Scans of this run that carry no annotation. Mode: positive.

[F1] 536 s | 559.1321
559.131: 1.00, 358.072: 0.03, 357.070: 0.06, 356.074: 0.03, 355.070: 0.03,
301.062: 0.04, 300.060: 0.03, 299.061: 0.04, 287.006: 0.03, 286.014: 0.01,
285.007: 0.03, 227.045: 0.03, 225.060: 0.07, 224.066: 0.04, 223.064: 0.07

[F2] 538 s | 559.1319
559.131: 1.00, 373.105: 0.01, 359.071: 0.02, 358.061: 0.02, 357.067: 0.08,
356.072: 0.03, 355.068: 0.03, 302.061: 0.01, 301.059: 0.06, 300.062: 0.04,
299.066: 0.03, 288.007: 0.01, 287.006: 0.02, 286.003: 0.02, 285.008: 0.03,
268.999: 0.01, 227.043: 0.02, 226.039: 0.01, 225.054: 0.04, 224.064: 0.03,
223.063: 0.05

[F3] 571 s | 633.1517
633.149: 1.00, 431.093: 0.02, 373.100: 0.04, 372.104: 0.03, 371.099: 0.04,
361.031: 0.02, 360.033: 0.03, 359.065: 0.01, 359.029: 0.02, 358.067: 0.05,
357.068: 0.20, 356.074: 0.10, 355.072: 0.08, 343.016: 0.02, 302.065: 0.02,
301.061: 0.07, 300.063: 0.05, 299.063: 0.10, 287.009: 0.06, 286.010: 0.04,
285.011: 0.05, 227.040: 0.03, 226.043: 0.03, 225.056: 0.07, 224.063: 0.04,
223.064: 0.10, 167.056: 0.03, 149.046: 0.03

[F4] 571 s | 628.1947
429.090: 0.09, 373.083: 0.08, 372.101: 0.08, 371.101: 0.24, 361.030: 0.07,
360.031: 0.08, 359.028: 0.27, 357.067: 0.19, 356.072: 0.37, 355.069: 1.00,
303.020: 0.07, 301.059: 0.07, 300.062: 0.12, 299.062: 0.50, 297.083: 0.08,
287.009: 0.06, 286.010: 0.10, 285.010: 0.46, 281.050: 0.10, 267.000: 0.06,
226.044: 0.05, 225.044: 0.25, 224.065: 0.12, 223.064: 0.61, 207.033: 0.04,
167.055: 0.10, 149.045: 0.07, 73.048: 0.05

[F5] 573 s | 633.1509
633.151: 1.00, 431.084: 0.03, 375.082: 0.02, 373.098: 0.04, 372.106: 0.02,
371.099: 0.02, 361.026: 0.07, 360.031: 0.04, 359.064: 0.02, 359.029: 0.03,
358.068: 0.05, 357.065: 0.17, 356.069: 0.13, 355.072: 0.11, 301.059: 0.10,
300.063: 0.03, 299.063: 0.07, 297.084: 0.01, 287.009: 0.05, 286.012: 0.04,
285.010: 0.04, 283.051: 0.02, 227.041: 0.03, 226.046: 0.02, 225.047: 0.06,
224.063: 0.04, 223.065: 0.10, 167.054: 0.02

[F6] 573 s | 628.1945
429.087: 0.11, 373.092: 0.06, 372.101: 0.10, 371.102: 0.19, 361.027: 0.06,
360.030: 0.08, 359.027: 0.17, 358.062: 0.06, 357.070: 0.23, 356.069: 0.34,
355.069: 1.00, 341.019: 0.05, 303.023: 0.06, 301.060: 0.06, 300.062: 0.12,
299.062: 0.67, 297.084: 0.07, 287.009: 0.06, 286.011: 0.10, 285.008: 0.44,
282.051: 0.05, 281.048: 0.11, 266.999: 0.08, 225.042: 0.30, 224.064: 0.13,
223.065: 0.53, 167.056: 0.09, 149.045: 0.05

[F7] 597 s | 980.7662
603.533: 0.06, 602.521: 0.13, 601.521: 0.26, 578.521: 0.18, 577.518: 0.53,
576.512: 0.22, 576.453: 0.05, 575.504: 0.56, 402.227: 0.04, 310.313: 0.05,
309.298: 0.14, 308.295: 0.76, 308.247: 0.04, 307.286: 0.17, 306.279: 1.00,
284.289: 0.04, 283.280: 0.11, 282.280: 0.74

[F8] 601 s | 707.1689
707.168: 1.00, 704.624: 0.02, 432.082: 0.01, 431.088: 0.03, 430.091: 0.02,
373.095: 0.03, 371.101: 0.03, 363.022: 0.01, 361.023: 0.05, 360.030: 0.03,
359.029: 0.05, 358.068: 0.03, 357.067: 0.11, 356.070: 0.05, 355.070: 0.08,
341.021: 0.01, 301.059: 0.05, 300.061: 0.03, 299.063: 0.06, 287.010: 0.03,
286.013: 0.02, 285.012: 0.04, 281.051: 0.02, 227.040: 0.02, 225.046: 0.04,
224.067: 0.03, 223.063: 0.06, 167.056: 0.03

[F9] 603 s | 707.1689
707.168: 1.00, 431.084: 0.02, 430.091: 0.02, 429.090: 0.02, 373.101: 0.03,
362.028: 0.03, 361.029: 0.06, 360.030: 0.05, 359.029: 0.04, 358.069: 0.05,
357.067: 0.11, 356.074: 0.07, 355.070: 0.09, 301.057: 0.05, 300.063: 0.06,
299.062: 0.06, 287.007: 0.02, 286.005: 0.02, 285.010: 0.04, 281.054: 0.01,
227.041: 0.02, 226.042: 0.02, 225.056: 0.03, 224.061: 0.02, 223.063: 0.06,
167.057: 0.03, 149.050: 0.01, 91.060: 0.02

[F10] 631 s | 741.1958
429.090: 0.10, 417.033: 0.06, 416.037: 0.14, 415.036: 0.22, 361.026: 0.08,
360.029: 0.17, 359.029: 0.55, 356.071: 0.06, 355.068: 0.23, 345.978: 0.05,
344.977: 0.16, 342.021: 0.05, 341.017: 0.09, 301.058: 0.19, 300.063: 0.28,
299.062: 1.00, 285.009: 0.15, 282.057: 0.05, 281.050: 0.24, 240.098: 0.07,
239.095: 0.26, 225.042: 0.22, 221.082: 0.10, 167.054: 0.20, 150.045: 0.06,
149.044: 0.33, 147.064: 0.08, 73.048: 0.07

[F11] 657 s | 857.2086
857.206: 0.63, 855.208: 1.00, 432.087: 0.03, 373.097: 0.04, 372.105: 0.03,
361.024: 0.04, 359.066: 0.03, 359.030: 0.03, 358.065: 0.06, 357.070: 0.12,
356.069: 0.05, 355.074: 0.05, 301.057: 0.04, 299.061: 0.10, 223.066: 0.03

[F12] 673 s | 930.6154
930.619: 1.00, 928.642: 0.02, 928.145: 0.04, 823.558: 0.02, 765.497: 0.05,
707.445: 0.03, 649.429: 0.02, 591.369: 0.03, 475.287: 0.05, 417.260: 0.03,
200.122: 0.03, 157.122: 0.02, 115.076: 0.02, 87.046: 0.04

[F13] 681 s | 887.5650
887.566: 0.33, 870.568: 0.06, 869.564: 0.14, 611.280: 0.06, 610.274: 0.21,
609.269: 0.43, 609.189: 0.04, 608.262: 0.15, 593.257: 0.06, 592.263: 0.44,
591.259: 1.00, 560.237: 0.03, 559.235: 0.09, 549.252: 0.05, 531.239: 0.06

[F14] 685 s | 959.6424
959.636: 1.00, 957.660: 0.08, 901.726: 0.04, 707.459: 0.04, 649.409: 0.05,
591.367: 0.05, 475.284: 0.05, 157.124: 0.04, 99.079: 0.03, 87.045: 0.06

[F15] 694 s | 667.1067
667.106: 1.00, 651.772: 0.06, 651.430: 0.15, 475.291: 0.06

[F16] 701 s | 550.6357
550.629: 1.00

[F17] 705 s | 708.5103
708.503: 0.04, 705.463: 0.05, 665.471: 0.10, 664.454: 0.49, 663.454: 1.00,
609.396: 0.11, 608.393: 0.53, 607.390: 0.99, 607.309: 0.04, 553.336: 0.06,
552.330: 0.36, 551.328: 0.92, 497.272: 0.05, 496.271: 0.25, 495.265: 0.78,
440.209: 0.04, 439.204: 0.11

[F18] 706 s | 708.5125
708.510: 0.05, 665.468: 0.09, 664.457: 0.40, 663.453: 0.84, 609.392: 0.09,
608.393: 0.43, 607.390: 1.00, 553.337: 0.06, 552.333: 0.32, 551.329: 0.87,
497.273: 0.05, 496.270: 0.25, 495.267: 0.77, 440.205: 0.03, 439.203: 0.11

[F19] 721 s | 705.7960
705.799: 1.00, 690.457: 0.05, 690.133: 0.04, 664.454: 0.04, 663.446: 0.07,
649.419: 0.03, 607.394: 0.08, 551.320: 0.04, 495.265: 0.10, 475.290: 0.07,
417.240: 0.03

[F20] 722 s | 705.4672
705.464: 1.00, 690.800: 0.07, 690.467: 0.11, 690.126: 0.04, 607.396: 0.09,
551.327: 0.11, 510.329: 0.06, 495.264: 0.05, 475.291: 0.06, 452.288: 0.04,
417.258: 0.05, 115.076: 0.05

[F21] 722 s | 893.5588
893.557: 0.45, 616.263: 0.15, 615.262: 0.26, 614.250: 0.05, 583.232: 0.03,
541.246: 0.08, 540.245: 0.47, 539.241: 1.00

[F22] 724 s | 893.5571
893.558: 0.37, 616.258: 0.07, 615.261: 0.29, 583.232: 0.04, 541.248: 0.08,
540.246: 0.40, 539.242: 1.00, 538.236: 0.03

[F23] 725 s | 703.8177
701.437: 0.39, 691.128: 0.56, 690.812: 0.60, 690.467: 0.63, 690.132: 1.00,
671.114: 0.39, 539.354: 0.55, 481.302: 0.44, 475.291: 0.50

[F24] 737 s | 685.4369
685.436: 1.00, 684.429: 0.05

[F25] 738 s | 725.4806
725.481: 1.00, 723.492: 0.06, 710.143: 0.06, 709.470: 0.05, 706.129: 0.05,
705.803: 0.07, 687.439: 0.06, 686.440: 0.30, 685.435: 0.64, 533.323: 0.05,
510.326: 0.06, 481.295: 0.05, 452.804: 0.08

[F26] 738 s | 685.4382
685.435: 1.00

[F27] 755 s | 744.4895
744.493: 1.00, 742.429: 0.06, 729.482: 0.04, 729.159: 0.06, 728.824: 0.07,
591.362: 0.04, 481.310: 0.06

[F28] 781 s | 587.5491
587.549: 1.00, 587.430: 0.01, 587.378: 0.01

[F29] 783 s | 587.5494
587.549: 1.00

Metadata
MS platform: maXis
Sample: method: C18 RP-UHPLC, positive mode LC-MS/MS, Bruker maXis Impact; run type: blank
Dataset: GFOP - Food - Plate22 grain complex
Tags: Global FoodOmics, GFOP, grain, complex, metabolome, microbiome
